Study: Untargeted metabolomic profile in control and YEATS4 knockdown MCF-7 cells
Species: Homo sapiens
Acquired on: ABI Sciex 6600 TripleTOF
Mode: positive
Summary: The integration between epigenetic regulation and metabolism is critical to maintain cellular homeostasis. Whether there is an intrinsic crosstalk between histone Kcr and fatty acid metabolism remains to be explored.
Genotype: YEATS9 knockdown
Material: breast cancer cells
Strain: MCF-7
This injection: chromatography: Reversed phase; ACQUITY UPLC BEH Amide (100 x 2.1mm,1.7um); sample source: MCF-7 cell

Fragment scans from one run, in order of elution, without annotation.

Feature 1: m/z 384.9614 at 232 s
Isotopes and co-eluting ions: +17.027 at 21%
# MZ|relative abundance
47.9072|50
59.0502|50
83.0502|50
86.8831|50
90.0942|50
99.1357|50
179.0651|50
184.9462|50
196.2152|50
210.7573|50
222.9604|50
229.1705|50
234.9852|50
240.9404|50
246.1404|50
252.9738|100
312.9328|100
340.9344|100

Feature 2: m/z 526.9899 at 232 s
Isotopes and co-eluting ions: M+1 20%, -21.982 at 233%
# MZ|relative abundance
40.9461|33
45.9225|33
56.0419|33
81.0022|33
106.0370|33
115.9138|33
126.9388|33
164.1651|33
209.9380|33
213.0137|33
242.9866|33
268.9641|33
308.9825|33
309.1851|33
312.9228|33
342.3293|67
394.9507|67
466.9703|100

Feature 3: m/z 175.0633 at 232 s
# MZ|relative abundance
42.0169|14
42.9209|14
44.9732|14
60.0578|32
70.0680|100
72.0797|16
81.0327|16
83.0643|16
84.9941|16
86.1003|16
97.0272|16
104.0508|16
123.9373|16
130.0741|16
132.0499|32
151.8891|16
159.0664|16
172.0123|16

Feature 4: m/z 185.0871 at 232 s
# MZ|relative abundance
58.0652|4
58.9790|20
70.0691|4
75.9472|8
83.0016|12
83.9994|43
85.0304|4
95.0646|4
101.0141|8
102.0123|12
102.9713|100
109.0436|4
111.0042|4
112.0074|22
112.9284|4
130.1463|8
132.0644|4
137.0724|4

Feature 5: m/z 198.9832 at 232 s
# MZ|relative abundance
43.0204|14
54.9875|14
55.9873|7
57.0353|14
57.9378|14
69.0354|20
81.0390|14
83.0887|14
83.9955|14
98.9749|100
99.9842|20
102.9684|20
112.0059|14
112.9254|20
116.9542|14
126.9690|27
144.9588|14
172.9629|14

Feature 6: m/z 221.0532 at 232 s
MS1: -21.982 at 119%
# MZ|relative abundance
50.9832|50
56.9684|100
58.9617|50
69.0354|50
85.9439|50
98.0181|50
98.9819|100
100.9816|50
102.0379|50
102.9741|50
116.9618|50
123.0627|50
131.0795|50
143.8577|50
146.0828|100
157.0821|50
158.0859|100
189.0938|100

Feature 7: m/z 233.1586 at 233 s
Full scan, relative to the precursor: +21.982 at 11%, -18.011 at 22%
# MZ|relative abundance
46.0674|11
56.0535|17
57.0342|11
58.0673|6
69.0669|6
70.0691|6
74.0619|100
85.0317|17
86.0964|35
117.9320|6
118.9414|6
127.0244|11
132.1080|11
132.8894|17
152.1144|5
154.9371|6
213.2437|6
215.1256|6

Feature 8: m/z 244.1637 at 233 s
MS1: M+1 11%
# MZ|relative abundance
57.0331|3
83.0528|11
85.0291|100
95.0262|4
101.0112|5
101.9527|3
112.0535|75

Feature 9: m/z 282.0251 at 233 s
# MZ|relative abundance
98.9777|100
115.0380|5
116.9892|5
136.0657|21
150.0209|5
150.9708|21
152.0624|5
154.9406|11
177.0623|5
192.0485|5
199.9596|5
209.1244|5
218.1269|5
220.0803|11
223.9858|11
226.1574|5
236.0314|5
240.9951|26

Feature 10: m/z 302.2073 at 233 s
# MZ|relative abundance
46.0664|16
51.9390|16
59.0621|48
70.0691|48
79.0586|16
81.0744|16
83.0554|16
98.9777|100
99.0854|64
102.9741|16
105.0553|16
112.0490|48
113.0793|16
114.0543|16
159.0965|32
172.9462|32
183.9939|32
256.9842|32

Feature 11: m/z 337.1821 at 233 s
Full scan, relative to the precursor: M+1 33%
# MZ|relative abundance
55.9841|3
59.0610|7
74.9291|3
78.9862|3
105.9126|3
122.0732|21
135.0103|3
137.0625|3
154.0933|3
182.0849|10
183.0134|3
183.9977|3
184.9712|3
188.9566|3
191.9940|3
198.0979|100
212.8437|3
216.1120|78

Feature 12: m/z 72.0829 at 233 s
# MZ|relative abundance
40.3628|50
40.9857|43
43.5492|50
44.0114|43
45.9749|43
46.5734|50
47.0310|43
51.8357|50
53.5382|50
53.7441|43
54.4044|43
54.6629|43
55.0063|43
55.8790|43
56.4900|43
56.8200|43
57.4468|50
72.0833|100

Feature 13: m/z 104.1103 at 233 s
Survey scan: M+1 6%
# MZ|relative abundance
42.0352|6
43.0204|6
44.0496|39
45.0345|67
53.0335|2
55.0365|2
58.0673|65
59.0740|6
59.9087|2
60.0807|100
64.0100|2
72.0761|2
78.0398|2
104.1067|23

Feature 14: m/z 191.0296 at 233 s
# MZ|relative abundance
41.0389|6
42.0342|19
56.0525|100
56.9674|6
61.0123|38
64.9795|6
68.0511|13
74.0594|6
76.9942|6
85.0343|6
87.0274|19
97.0770|25
98.9777|19
104.0565|25
106.0370|6
114.9415|6
133.0401|25
148.1180|13

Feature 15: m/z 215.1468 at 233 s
# MZ|relative abundance
46.9048|6
54.9854|12
56.0472|6
60.9586|23
71.9521|12
72.9269|6
88.0279|6
95.0015|12
96.0000|6
97.0009|6
98.9791|100
100.0615|6
104.9890|6
111.0812|6
112.9254|29
154.9388|65
172.9481|17
196.9523|12

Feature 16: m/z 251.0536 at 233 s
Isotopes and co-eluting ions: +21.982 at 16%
# MZ|relative abundance
56.0535|6
56.9716|6
59.0513|17
59.9642|6
61.0156|6
96.9594|6
98.9763|100
102.0592|6
104.0565|6
112.9971|6
128.9897|12
131.0103|12
143.0010|6
149.0344|6
160.0765|12
191.0313|12
196.9780|40
223.9837|39

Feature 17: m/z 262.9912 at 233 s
# MZ|relative abundance
56.9652|15
94.0683|15
98.9819|30
101.0126|30
103.0540|30
104.0551|15
104.9948|100
107.0554|15
107.9004|15
112.0669|15
116.0804|15
118.0663|15
120.0829|30
147.0696|15
149.0876|15
154.9318|15
231.0809|30
232.0968|30

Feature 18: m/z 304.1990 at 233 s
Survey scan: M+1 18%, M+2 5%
# MZ|relative abundance
44.0515|4
56.0514|4
58.0673|7
60.0567|7
69.0739|11
74.0594|22
75.0338|4
79.9094|4
86.0990|100
86.9736|7
92.9647|4
104.9933|4
113.0614|4
130.9283|4
142.1301|11
186.9490|7
187.1585|11
191.1070|22

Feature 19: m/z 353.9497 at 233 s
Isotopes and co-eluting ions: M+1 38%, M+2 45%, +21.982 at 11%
# MZ|relative abundance
58.0662|12
59.0621|100
60.0752|12
69.0622|12
72.0809|12
98.9819|24
111.0116|12
118.0526|12
126.9975|12
198.9831|24
199.9874|37
256.9684|61
285.9100|49
293.1484|24
293.9936|24
320.8686|24
340.9346|24
341.9292|24

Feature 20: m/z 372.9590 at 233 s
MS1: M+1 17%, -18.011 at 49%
# MZ|relative abundance
60.0589|40
72.0833|20
81.9932|20
93.9443|20
105.0668|40
112.9269|20
123.0580|40
132.0660|20
157.1349|20
158.8626|40
163.9025|20
170.0622|20
184.9502|100
196.1504|40
199.9815|40
202.9637|40
290.9677|40
312.9380|40

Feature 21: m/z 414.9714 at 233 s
# MZ|relative abundance
59.0632|19
75.9925|9
98.9763|19
145.9843|9
218.9081|9
250.9573|9
256.9752|100
262.9822|19
270.9153|19
274.9738|9
277.0565|9
279.1025|9
282.9024|9
291.1067|9
292.9824|9
294.9945|9
301.0428|19
312.9280|19

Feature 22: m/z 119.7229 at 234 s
# MZ|relative abundance
51.0254|3
53.0427|7
65.0407|5
77.0411|89
91.0572|35
93.0718|5
102.0492|6
103.0583|100
105.0509|7
118.0694|2

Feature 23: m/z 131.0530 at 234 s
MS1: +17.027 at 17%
# MZ|relative abundance
41.0397|4
42.0361|4
50.0175|5
51.0234|5
53.0406|14
65.0361|5
68.0151|5
77.0411|70
79.0586|5
80.0539|5
85.8722|5
91.0586|18
102.0492|9
103.0554|100
105.0581|5
112.9209|9
118.0739|5
120.0860|9

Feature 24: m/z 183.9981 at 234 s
# MZ|relative abundance
53.0376|4
56.9631|11
57.9859|7
70.0691|4
71.9521|11
77.0411|4
82.9990|100
83.9955|4
85.0006|7
86.0977|11
91.0572|4
98.9875|11
101.0112|53
101.9555|11
111.0071|68
113.0046|7
124.0296|7
125.0051|7

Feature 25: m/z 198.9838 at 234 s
# MZ|relative abundance
43.0563|7
54.9854|7
57.9367|14
61.0112|14
69.0342|14
81.0364|14
82.0657|14
83.0041|14
85.9452|14
98.9791|100
99.9813|14
111.0056|21
112.9314|14
126.0995|14
126.9737|28
144.9537|28
154.0898|14
172.9739|14

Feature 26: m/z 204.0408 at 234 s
# MZ|relative abundance
56.9663|21
62.9307|11
65.9665|21
67.9815|100
69.0365|11
71.9545|11
81.9957|21
84.0445|16
85.0291|11
96.0454|11
102.9712|27
103.9547|11
112.9822|11
138.0598|11
144.0701|11
144.9689|11
158.0347|11
190.0264|27

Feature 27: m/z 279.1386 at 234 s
# MZ|relative abundance
57.0714|17
65.0395|3
98.9777|14
149.0275|100
201.0461|18

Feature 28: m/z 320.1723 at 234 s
# MZ|relative abundance
56.9684|25
57.0724|50
68.0406|25
72.0797|25
74.9328|50
120.0860|50
149.0293|100
154.9353|75
181.9484|75
189.0628|50
201.0521|75
204.0483|50
238.0046|50
242.9451|50
274.9925|75
279.1071|50
290.9988|50
302.0237|50

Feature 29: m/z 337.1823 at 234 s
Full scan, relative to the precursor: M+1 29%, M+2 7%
# MZ|relative abundance
67.9815|3
70.0679|3
81.0478|9
120.0845|6
122.0747|43
142.9589|3
145.1873|3
146.0216|3
147.0151|3
154.0845|9
155.0735|6
166.0976|3
168.9826|3
180.0972|3
182.0868|19
198.0998|100
204.0362|12
216.1079|54

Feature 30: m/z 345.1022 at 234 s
# MZ|relative abundance
55.0574|20
68.8825|20
70.0668|20
72.0821|40
73.0842|20
84.8685|20
86.0911|20
98.9805|20
107.0467|20
116.0774|20
120.0860|20
132.0838|20
149.0035|20
176.0036|20
198.0998|100
216.1120|40
286.0312|40
345.1069|60
